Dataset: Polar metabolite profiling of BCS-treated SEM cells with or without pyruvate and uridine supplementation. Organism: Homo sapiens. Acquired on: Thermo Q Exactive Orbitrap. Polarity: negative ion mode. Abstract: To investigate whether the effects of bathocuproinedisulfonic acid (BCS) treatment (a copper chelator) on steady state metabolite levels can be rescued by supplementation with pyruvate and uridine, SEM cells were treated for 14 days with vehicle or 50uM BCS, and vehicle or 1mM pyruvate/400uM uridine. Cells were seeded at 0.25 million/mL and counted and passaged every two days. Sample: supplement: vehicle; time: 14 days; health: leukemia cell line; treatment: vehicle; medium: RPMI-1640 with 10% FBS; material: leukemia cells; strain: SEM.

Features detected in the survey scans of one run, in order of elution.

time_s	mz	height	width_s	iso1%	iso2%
436	185.155	1.7e5	140	-	-
436	228.997	1.0e5	6	-	-
436	525.045	9.1e4	13	42	-
436	402.107	7.9e4	6	-	-
436	100.012	7.0e4	16	-	-
436	424.061	5.5e4	15	-	-
436	86.025	5.4e4	9	-	-
437	115.076	7.7e5	121	-	-
437	220.179	4.1e5	53	-	-
437	164.989	1.2e5	27	-	-
437	305.051	8.1e4	9	-	-
437	278.013	7.8e4	8	-	-
437	298.003	6.6e4	6	-	-
437	207.023	6.1e4	16	-	-
438	586.992	3.3e5	3	-	-
438	307.989	1.8e5	3	-	-
438	260.993	1.4e5	3	19	-
438	308.981	1.4e5	3	-	-
438	229.986	1.2e5	3	-	-
438	608.975	6.3e4	4	-	-
439	101.061	3.0e5	144	-	-
439	71.014	2.7e5	7	-	-
439	265.056	2.6e5	12	-	-
439	372.971	2.1e5	45	13	-
439	303.044	9.5e4	9	-	-
439	199.098	8.8e4	51	-	-
439	416.947	7.8e4	3	-	-
439	86.033	6.3e4	7	-	-
439	172.142	6.0e4	51	-	-
439	387.018	6.0e4	40	42	-
439	355.001	5.4e4	11	-	-
440	120.070	9.5e5	12	-	-
440	138.002	9.4e5	28	8	-
440	112.988	6.0e5	10	-	-
440	124.023	5.8e5	53	-	-
440	379.978	1.7e5	24	-	-
440	460.900	8.7e4	32	-	-
440	182.999	6.4e4	23	-	-
442	123.015	7.7e5	38	-	-
442	380.986	6.6e5	29	15	-
442	215.020	2.0e5	9	-	-
442	460.078	1.6e5	16	-	-
442	259.046	1.4e5	41	-	-
442	423.039	1.2e5	56	-	-
442	205.160	1.2e5	56	-	-
442	183.012	6.1e4	27	-	-
442	100.004	6.0e4	42	-	-
442	197.912	5.9e4	30	-	-
442	159.103	5.8e4	47	-	-
443	75.009	9.7e5	66	-	-
443	171.030	7.9e5	20	6	-
443	461.074	6.6e5	18	18	5
443	479.085	2.4e5	18	18	-
443	151.061	2.3e5	15	-	-
443	356.998	1.4e5	31	25	-
443	141.019	1.0e5	38	-	-
443	469.083	9.7e4	18	-	-
443	158.003	9.1e4	9	-	-
443	209.003	8.5e4	36	-	-
443	141.092	7.1e4	51	-	-
443	478.087	6.6e4	15	-	-
443	336.327	6.3e4	25	-	-
443	443.013	5.7e4	24	-	-
443	351.074	5.6e4	12	-	-
443	287.058	5.4e4	14	-	-
444	303.035	1.3e5	24	-	-
444	531.116	6.7e4	14	-	-
445	355.052	1.4e5	12	-	-
445	197.977	1.2e5	20	-	-
445	113.024	1.1e5	63	-	-
445	453.088	1.0e5	17	30	-
445	375.074	5.7e4	12	-	-
446	347.026	2.8e5	36	-	-
446	297.047	2.4e5	44	16	-
446	87.045	3.1e5	68	-	-
446	170.008	2.3e5	80	-	-
446	305.032	1.9e5	14	15	-
446	549.986	7.9e4	14	-	-
446	152.035	7.2e4	49	-	-
446	134.046	7.1e4	38	-	-
446	92.022	7.1e4	23	-	-
446	323.043	7.0e4	15	-	-
446	153.019	7.0e4	42	-	-
446	199.134	5.6e4	29	-	-
446	84.009	5.6e4	11	-	-
448	187.098	2.9e5	28	-	-
448	239.060	1.3e5	48	-	-
448	96.009	6.1e4	25	-	-
449	476.085	1.3e5	15	-	-
449	206.031	1.1e6	30	9	-
449	487.094	1.1e5	18	22	-
449	219.032	6.7e4	11	-	-
449	304.036	5.8e4	9	-	-
449	527.043	5.4e4	32	-	-
449	191.028	5.3e4	8	-	-
451	274.000	2.3e5	4	-	-
451	189.091	1.7e5	12	-	-
451	229.986	1.3e5	5	-	-
451	269.248	7.4e4	50	-	-
451	297.153	5.8e4	45	-	-
451	198.060	5.6e4	53	-	-
452	212.075	9.0e4	11	-	-
452	177.092	8.8e4	48	-	-
452	200.174	8.0e4	56	-	-
452	402.061	6.4e4	52	-	-
454	87.009	1.2e6	18	-	-
454	405.048	1.5e5	21	-	-
454	149.046	1.1e5	21	-	-
454	291.008	1.1e5	20	26	-
454	127.076	9.6e4	60	-	-
454	135.945	9.2e4	54	-	-
454	398.058	7.6e4	40	-	-
455	406.044	4.1e5	34	-	-
455	112.988	6.9e5	17	-	-
455	381.031	2.6e5	52	-	-
455	390.048	2.1e5	39	-	-
455	199.991	1.5e5	57	-	-
455	425.057	1.4e5	12	-	-
455	254.015	1.3e5	35	-	-
455	424.054	1.2e5	36	-	-
455	197.996	1.2e5	33	-	-
455	153.092	5.8e4	8	-	-
455	129.024	5.5e4	9	-	-
455	126.020	5.5e4	9	-	-
455	173.045	5.4e4	14	-	-
457	122.991	1.9e5	53	-	-
457	145.051	1.4e5	118	-	-
457	274.000	1.4e5	5	-	-
457	586.993	1.2e5	3	-	-
457	390.982	1.2e5	35	-	-
457	260.993	1.0e5	4	-	-
457	170.993	9.6e4	20	-	-
457	416.947	9.6e4	4	-	-
457	276.987	7.3e4	6	-	-
457	419.988	6.0e4	43	-	-
457	625.952	5.9e4	5	-	-
457	423.070	5.8e4	29	-	-
457	335.000	5.5e4	6	-	-
458	166.054	3.8e5	53	-	-
458	229.986	2.5e5	5	-	-
458	350.976	1.6e5	5	-	-
458	228.013	9.3e4	5	-	-
458	127.040	8.4e4	32	-	-
458	313.004	6.6e4	45	-	-
458	275.979	6.5e4	3	-	-
458	100.986	5.8e4	51	-	-
458	273.976	5.6e4	5	-	-
460	401.057	4.7e5	53	-	-
460	76.970	3.1e5	57	-	-
460	408.047	2.1e5	54	-	-
460	784.155	1.8e5	11	-	-
460	88.988	9.7e4	54	-	-
460	148.994	7.5e4	39	-	-
460	109.041	6.3e4	23	-	-
460	407.047	6.3e4	13	-	-
460	124.018	5.4e4	17	-	-
461	80.965	7.4e5	53	-	-
461	408.059	3.8e5	36	-	-
461	193.072	1.3e5	15	-	-
461	201.040	1.2e5	50	-	-
461	197.977	1.2e5	15	-	-
461	213.186	1.1e5	95	-	-
461	135.971	1.0e5	54	-	-
461	157.051	9.8e4	65	-	-
461	159.066	9.6e4	91	-	-
461	129.030	9.3e4	51	-	-
461	161.046	8.8e4	45	-	-
461	133.087	8.3e4	26	-	-
461	103.040	8.1e4	14	-	-
461	505.064	7.4e4	23	-	-
461	187.061	6.7e4	48	-	-
461	277.943	5.5e4	15	-	-
461	99.045	5.5e4	41	-	-
463	365.036	1.8e5	38	-	-
463	106.996	2.1e5	62	-	-
463	364.053	1.0e5	29	-	-
463	155.071	7.7e4	53	-	-
463	371.066	7.0e4	54	-	-
463	155.108	6.8e4	32	-	-
463	201.077	5.4e4	14	-	-
464	382.063	1.6e5	27	-	-
464	210.034	1.0e5	50	-	-
464	199.134	5.5e4	17	-	-
466	396.961	1.3e6	3	-	-
466	257.981	1.2e6	3	13	17
466	364.991	9.2e5	3	-	-
466	260.992	1.2e5	3	-	-
466	87.009	1.1e6	23	-	-
466	162.041	1.9e5	44	-	-
466	152.981	7.6e4	44	-	-
466	81.046	7.5e4	47	-	-
466	249.170	7.0e4	29	-	-
466	269.212	6.1e4	56	-	-
466	191.010	6.0e4	11	-	-
467	96.977	1.2e5	54	-	-
467	185.112	1.1e5	56	-	-
467	74.991	1.0e5	53	-	-
469	270.946	1.1e6	11	6	88
469	323.062	2.8e5	23	-	-
469	379.069	2.1e5	18	-	-
469	78.919	1.3e5	12	-	-
469	249.149	1.2e5	50	-	-
469	403.061	1.2e5	19	-	-
469	407.064	1.0e5	20	-	-
469	341.975	9.3e4	24	-	-
469	172.958	8.5e4	45	-	-
469	185.118	8.4e4	57	-	-
469	143.035	7.2e4	45	-	-
469	163.113	6.5e4	45	-	-
469	207.015	6.4e4	54	-	-
469	169.098	6.2e4	18	-	-
470	260.992	2.6e5	3	-	-
470	586.993	2.5e5	5	-	-
470	274.000	2.2e5	3	12	-
470	427.053	2.0e5	32	-	-
470	426.070	1.6e5	15	-	-
470	625.952	1.4e5	5	-	-
470	276.987	1.2e5	5	-	-
470	350.976	1.2e5	5	-	-
470	416.947	1.2e5	6	-	-
470	584.976	9.5e4	6	-	-
470	398.961	9.5e4	6	-	-
470	608.976	7.8e4	6	-	-
470	321.000	6.8e4	6	-	-
471	143.108	8.5e5	18	-	-
471	138.986	2.4e5	9	-	-
471	229.986	1.5e5	4	-	-
471	80.917	1.5e5	12	-	-
471	397.079	1.0e5	14	-	-
471	563.949	6.1e4	14	-	-
471	441.049	6.0e4	36	-	-
472	259.977	1.2e5	5	-	-
472	235.170	8.9e4	49	-	-
472	86.025	7.2e4	38	-	-
472	168.984	6.6e4	50	-	-
472	394.080	6.2e4	10	-	-
472	305.051	6.1e4	27	-	-
472	386.035	5.4e4	21	-	-
474	115.076	7.0e5	26	8	-
474	93.034	1.9e5	54	-	-
474	223.028	1.1e5	54	-	-
474	243.051	1.1e5	21	-	-
474	295.885	9.6e4	16	-	-
474	253.093	8.8e4	9	-	-
474	197.979	8.2e4	9	-	-
474	578.931	8.2e4	10	45	-
474	183.103	7.5e4	54	-	-
474	399.041	6.7e4	38	-	-
474	297.883	6.3e4	15	-	-
474	92.022	6.1e4	21	-	-
474	220.147	5.3e4	6	-	-
475	351.074	1.5e5	14	19	-
475	179.056	1.2e5	20	-	-
475	261.149	8.5e4	43	-	-
475	404.044	7.9e4	23	-	-
475	123.902	5.5e4	9	-	-
475	350.078	5.3e4	12	-	-
477	197.978	9.6e4	23	-	-
478	247.994	8.8e4	11	-	-
478	95.980	1.6e5	57	-	-
480	71.014	3.3e5	41	-	-
480	118.014	8.7e4	76	-	-
480	331.048	6.4e4	21	-	-
480	156.967	5.3e4	8	-	-
481	380.052	3.8e5	17	-	-
481	477.069	8.6e4	15	-	-
481	376.050	7.0e4	18	-	-
481	395.064	6.7e4	17	-	-
481	433.080	5.3e4	17	-	-
483	112.988	8.3e5	17	-	-
483	287.052	6.7e5	10	10	6
483	111.020	2.3e5	14	-	-
483	353.009	7.5e4	8	-	-
484	335.001	7.3e4	8	-	-
484	459.025	7.0e4	10	-	-
484	362.041	7.3e5	15	-	-
484	160.991	3.5e5	18	-	-
484	378.049	3.4e5	16	-	-
484	305.024	2.3e5	8	7	-
484	73.029	1.8e5	65	-	-
484	393.049	1.4e5	11	-	-
484	377.053	1.4e5	12	-	-
484	345.027	1.4e5	12	-	-
484	419.068	1.3e5	42	-	-
484	133.014	1.3e5	45	-	-
484	258.023	1.1e5	9	-	-
484	397.008	8.7e4	12	-	-
484	361.058	6.7e4	16	-	-
484	290.057	6.0e4	9	-	-
484	149.045	5.9e4	9	-	-
485	379.032	1.0e5	15	-	-
486	349.014	4.8e5	8	22	-
486	446.990	1.7e5	6	20	-
486	162.967	9.3e4	12	-	-
486	366.073	8.2e4	6	-	-
486	297.023	6.8e4	6	-	-
487	257.041	1.8e5	6	-	-
487	421.074	6.5e4	11	-	-
487	167.021	4.7e5	9	-	-
487	163.017	4.4e5	6	-	-
487	369.013	3.3e5	8	16	-
487	353.036	2.4e5	14	15	-
487	367.069	2.3e5	6	17	-
487	377.034	2.2e5	12	-	-
487	315.033	1.8e5	12	-	-
487	395.044	1.7e5	9	-	-
487	359.048	1.2e5	6	-	-
487	201.052	1.1e5	11	-	-
487	331.053	1.0e5	7	-	-
487	200.020	8.4e4	17	-	-
487	431.031	7.8e4	9	-	-
487	374.113	7.5e4	8	-	-
487	157.037	7.3e4	9	-	-
487	231.051	7.3e4	5	-	-
487	222.980	7.3e4	11	-	-
487	210.990	6.2e4	6	-	-
487	269.014	5.4e4	16	-	-
488	349.039	6.4e5	9	-	-
488	563.048	5.6e4	8	-	-
488	535.052	5.5e4	6	-	-
489	336.062	1.1e6	7	-	-
489	365.054	5.1e5	15	10	-
489	195.051	4.6e5	9	-	-
489	211.001	4.6e5	11	-	-
489	291.053	4.3e5	8	-	-
489	163.031	3.9e5	9	-	-
489	197.808	3.4e5	20	-	-
489	195.811	2.5e5	23	-	-
489	220.983	2.0e5	12	-	-
489	266.998	1.9e5	11	-	-
489	163.034	1.9e5	6	-	-
489	163.082	1.9e5	6	-	-
489	199.805	1.8e5	18	-	-
489	173.082	1.6e5	17	-	-
489	321.064	1.1e5	9	-	-
489	134.865	9.1e4	10	-	-
489	85.010	8.2e4	10	-	-
489	145.003	7.7e4	6	-	-
489	365.013	6.8e4	9	-	-
489	266.002	6.8e4	12	-	-
489	382.982	6.0e4	5	-	-
490	338.078	9.3e4	9	-	-
490	309.053	3.2e5	7	-	-
490	329.073	3.2e5	6	-	-
490	373.062	3.1e5	15	11	-
490	357.056	1.5e5	14	-	-
490	350.042	1.3e5	6	-	-
490	293.069	1.1e5	6	-	-
490	135.022	1.1e5	7	-	-
490	394.009	9.3e4	12	-	-
490	383.115	7.2e4	8	-	-
490	354.068	6.9e4	12	-	-
490	561.988	6.7e4	9	-	-
490	369.067	6.6e4	14	-	-
490	371.029	5.9e4	3	-	-
490	418.995	5.9e4	10	-	-
490	226.908	5.4e4	6	-	-
491	339.075	3.9e5	6	13	-
491	383.064	1.5e5	14	-	-
491	351.055	7.5e4	7	-	-
491	507.011	5.5e4	7	-	-
492	87.009	1.2e6	9	-	-
492	117.019	1.1e6	47	-	-
492	380.986	3.6e5	12	20	-
492	299.062	3.0e5	7	-	-
492	152.996	1.8e5	21	-	-
492	271.067	1.7e5	6	-	-
492	353.089	1.3e5	13	-	-
492	116.035	8.8e4	7	-	-
492	431.057	6.8e4	4	-	-
493	357.068	3.0e5	8	-	-
493	75.009	1.2e6	6	-	-
493	308.067	1.0e6	9	-	-
493	263.058	4.0e5	10	-	-
493	341.018	2.6e5	8	7	-
493	163.079	1.7e5	9	-	-
493	183.007	1.5e5	19	-	-
493	354.056	1.4e5	6	-	-
493	250.028	1.1e5	7	-	-
493	338.973	9.6e4	10	-	-
493	664.986	9.6e4	10	-	-
493	382.965	7.2e4	9	-	-
493	660.980	6.7e4	7	-	-
493	563.043	6.5e4	7	-	-
493	118.998	6.4e4	6	-	-
493	535.006	5.6e4	6	-	-
493	682.964	5.4e4	6	-	-
494	349.058	1.1e5	7	-	-
495	364.991	9.6e5	3	-	-
495	71.014	9.4e5	9	-	-
495	380.064	8.3e5	3	-	-
495	213.981	6.3e5	69	-	-
495	177.040	5.3e5	10	-	-
495	257.981	3.9e5	3	-	-
495	362.053	3.8e5	6	-	-
495	362.993	2.1e5	3	-	-
495	379.068	2.0e5	3	-	-
495	313.023	1.8e5	6	-	-
495	217.048	1.7e5	9	-	-
495	229.959	1.2e5	12	-	-
